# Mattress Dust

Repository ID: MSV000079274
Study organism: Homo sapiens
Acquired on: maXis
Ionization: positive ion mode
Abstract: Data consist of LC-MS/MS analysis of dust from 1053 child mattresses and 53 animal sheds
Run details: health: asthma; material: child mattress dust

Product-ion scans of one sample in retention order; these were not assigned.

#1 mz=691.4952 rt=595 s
strong (>30%): 691.494

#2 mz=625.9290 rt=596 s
strong (>30%): 133.085 144.077 177.111 283.263
medium (5-30%): 155.098 421.238 463.255

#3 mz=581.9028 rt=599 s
strong (>30%): 133.085 144.077 177.115 255.231 283.264 284.266 333.190
medium (5-30%): 122.064 311.291 375.199 377.215 487.327

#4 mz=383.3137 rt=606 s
strong (>30%): 383.313
medium (5-30%): 212.237 214.252 368.382
weak (<5%): 338.384

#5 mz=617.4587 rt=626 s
strong (>30%): 617.460
weak (<5%): 399.280

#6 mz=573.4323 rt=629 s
strong (>30%): 573.432
weak (<5%): 133.086

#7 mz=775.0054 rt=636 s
strong (>30%): 775.003
medium (5-30%): 133.088 144.076 166.086 177.113 377.214

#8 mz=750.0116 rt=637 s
strong (>30%): 102.070 133.088 144.076 166.089 177.113 188.100 210.114 221.141 377.215
medium (5-30%): 168.108 232.127 309.198 333.190

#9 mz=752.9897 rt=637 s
strong (>30%): 752.991
medium (5-30%): 133.088 144.075 166.090 177.110 188.103
weak (<5%): 210.118 254.141 333.186 377.216

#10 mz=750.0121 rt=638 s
strong (>30%): 133.086 144.075 177.111 188.104 210.116 221.140 333.188 377.216 421.243

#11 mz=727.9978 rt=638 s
strong (>30%): 133.088 144.076 166.089 177.113 188.103 210.113 377.209 378.211 421.241 441.316 443.301

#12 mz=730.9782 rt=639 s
strong (>30%): 730.977
medium (5-30%): 144.077 166.087 177.112 728.506
weak (<5%): 133.087 210.113 471.335
